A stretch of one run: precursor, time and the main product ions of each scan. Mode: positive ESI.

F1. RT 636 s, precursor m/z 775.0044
mz,intensity
775.004,999
177.113,254
144.076,219
188.101,141
377.216,127
166.090,119
421.235,113
133.084,89

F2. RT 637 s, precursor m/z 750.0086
mz,intensity
133.084,999
144.075,582
166.086,449
177.112,394
188.101,365
124.080,340
89.058,324
333.187,321
421.241,313
254.140,299

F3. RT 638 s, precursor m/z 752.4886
mz,intensity
752.489,999
144.076,124
188.104,108
221.139,102
177.111,91
166.089,81
377.212,64
455.335,62
133.083,57
232.132,56

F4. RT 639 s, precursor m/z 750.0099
mz,intensity
166.088,999
133.085,991
177.109,730
144.077,699
377.219,600
333.184,456
232.128,453
254.142,406
421.231,375
188.104,365

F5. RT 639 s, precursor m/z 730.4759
mz,intensity
730.475,999
166.089,104
133.084,82
177.110,48
421.246,48
144.077,46
314.242,45
333.189,43
210.108,36
377.211,35

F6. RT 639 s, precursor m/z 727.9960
mz,intensity
144.075,999
133.084,974
177.110,759
188.102,597
166.088,566
210.114,392
221.137,357
333.186,322
465.267,282
377.212,267

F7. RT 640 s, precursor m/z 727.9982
mz,intensity
177.110,999
166.089,676
133.085,573
188.102,432
333.189,369
144.075,354
377.213,346
210.113,293
221.134,287
276.156,222

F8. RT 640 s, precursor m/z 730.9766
mz,intensity
730.977,999
144.075,145
133.086,101
166.091,69
177.111,66
157.086,57
421.242,55
377.210,54
188.099,44
221.134,39

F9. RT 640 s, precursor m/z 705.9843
mz,intensity
177.112,999
133.085,970
144.077,843
166.089,624
221.138,437
377.211,413
188.102,373
210.113,339
333.185,303
705.985,250

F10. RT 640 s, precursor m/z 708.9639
mz,intensity
708.964,999
177.111,89
133.084,82
166.088,73
144.076,53
188.101,48
221.138,45
333.186,39
377.209,35
210.110,34

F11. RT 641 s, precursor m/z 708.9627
mz,intensity
708.963,999
177.111,84
144.074,82
133.084,78
166.087,45
377.211,41
421.241,35
333.186,35
188.102,31
314.245,29

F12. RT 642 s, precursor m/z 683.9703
mz,intensity
133.084,999
177.112,912
144.074,898
377.217,464
166.089,418
232.131,338
155.098,306
210.113,299
421.243,291
188.103,287

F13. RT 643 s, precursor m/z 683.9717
mz,intensity
133.085,999
177.111,870
144.075,699
166.089,444
377.214,388
333.191,362
421.242,234
657.366,219
124.079,216
117.091,206

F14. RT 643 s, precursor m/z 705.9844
mz,intensity
177.109,999
166.089,753
133.085,710
144.075,693
703.493,417
188.098,346

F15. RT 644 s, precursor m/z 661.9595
mz,intensity
133.085,999
144.076,639
177.111,477
166.088,407
210.115,388
221.139,365
377.213,311
188.100,290
421.241,257
333.189,253

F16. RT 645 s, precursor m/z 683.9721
mz,intensity
133.084,999
144.075,774
177.110,633
221.139,624
210.117,391
166.088,349
421.247,292
188.101,281
377.209,267
232.128,224

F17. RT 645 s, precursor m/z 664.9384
mz,intensity
664.938,999
166.090,88
377.215,70
144.075,68
133.085,65
188.102,53
177.111,51
421.241,32
657.365,25
221.138,24

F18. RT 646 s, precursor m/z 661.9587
mz,intensity
144.075,999
133.085,882
188.099,725
177.112,681
166.089,514
333.185,500
377.214,498
421.239,471
221.140,350
657.360,293

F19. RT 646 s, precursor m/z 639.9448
mz,intensity
144.075,999
133.084,975
177.111,674
166.088,594
188.103,367
221.136,297
421.236,226
333.185,221
499.359,206
377.214,204

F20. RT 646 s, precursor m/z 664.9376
mz,intensity
664.936,999
133.084,93
144.076,79
166.089,67
188.100,58
177.112,54
239.152,33
377.212,33
657.362,32
333.184,31

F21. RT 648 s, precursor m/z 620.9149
mz,intensity
620.911,999
133.084,64
144.075,57
177.111,52
569.309,42
166.088,39
188.103,39
613.344,32
377.214,31
221.132,31

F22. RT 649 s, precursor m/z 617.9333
mz,intensity
133.084,999
177.111,953
144.075,683
166.088,606
377.214,430
615.440,380
188.101,368
421.237,312
333.187,272
210.114,235

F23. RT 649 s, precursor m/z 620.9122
mz,intensity
620.911,999
177.112,74
133.086,69
166.091,57
144.074,43
188.103,33
333.188,32
613.341,25
421.238,24
499.348,24

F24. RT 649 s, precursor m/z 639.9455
mz,intensity
144.077,999
177.112,979
166.087,959
133.086,747
333.191,702
155.092,593
210.116,548
421.238,536
199.131,532
221.135,524

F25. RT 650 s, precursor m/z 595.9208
mz,intensity
133.085,999
177.110,625
166.089,307
421.238,288
377.215,246
144.076,239
221.140,237
124.082,217
569.320,211
375.197,209

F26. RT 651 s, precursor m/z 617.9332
mz,intensity
177.111,999
166.088,866
144.075,779
133.085,696
188.104,331
378.211,317
569.315,300
221.138,280
199.124,264
333.190,233

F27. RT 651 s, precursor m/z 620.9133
mz,intensity
620.914,999
144.079,47
613.338,45
133.082,41

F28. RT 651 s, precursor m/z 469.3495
mz,intensity
469.349,999
188.129,40

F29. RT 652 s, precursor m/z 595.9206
mz,intensity
133.084,999
177.111,563
166.090,394
144.073,316
221.137,309
333.192,256
377.213,247
309.194,166
155.096,164
375.199,161

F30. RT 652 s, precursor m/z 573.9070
mz,intensity
133.085,999
177.110,947
144.076,555
166.087,401
421.241,379
221.138,368
188.099,299
569.313,274
102.067,273
571.421,235

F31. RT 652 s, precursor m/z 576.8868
mz,intensity
576.887,999
144.076,127
177.111,68
133.085,64
188.101,58
221.135,57
166.087,56
377.216,40
569.320,39
375.199,36

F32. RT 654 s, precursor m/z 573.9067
mz,intensity
133.085,999
177.111,909
144.075,800
569.311,650
421.237,600
166.088,490
377.214,473
333.185,440
221.135,421
124.080,369

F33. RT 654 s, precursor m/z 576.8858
mz,intensity
576.885,999
144.077,99
133.083,72
421.242,61
377.211,54

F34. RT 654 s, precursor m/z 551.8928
mz,intensity
133.086,999
177.110,669
333.188,563
144.074,524
166.091,423
221.135,401
377.215,288
188.103,264
155.096,255
421.241,234

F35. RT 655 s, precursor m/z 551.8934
mz,intensity
133.085,999
177.111,801
144.076,717
525.282,448
166.090,285
221.136,266
287.148,242
333.188,221
421.246,219
289.160,218

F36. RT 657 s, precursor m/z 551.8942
mz,intensity
377.215,999
177.111,886
133.088,756
144.076,656
166.086,619
333.189,416
221.136,400

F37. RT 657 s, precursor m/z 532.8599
mz,intensity
532.859,999
133.084,97
177.110,76
378.215,64
166.090,53
525.290,51
188.098,45

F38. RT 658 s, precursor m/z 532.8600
mz,intensity
532.861,999
133.082,130
421.241,124

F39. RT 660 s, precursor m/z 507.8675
mz,intensity
133.085,999
166.089,767
177.111,709
144.075,542
481.265,315
347.166,302
377.217,302
178.113,252
221.136,231
437.225,223

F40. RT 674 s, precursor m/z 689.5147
mz,intensity
689.514,999

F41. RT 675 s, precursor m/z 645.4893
mz,intensity
645.491,999

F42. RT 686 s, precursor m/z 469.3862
mz,intensity
469.385,999
270.240,49

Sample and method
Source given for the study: Homo sapiens
Acquired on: maXis
Preparation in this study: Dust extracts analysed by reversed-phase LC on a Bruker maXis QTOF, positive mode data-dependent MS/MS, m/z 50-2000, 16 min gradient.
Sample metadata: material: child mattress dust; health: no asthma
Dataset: Mattress Dust
Tags: asthma
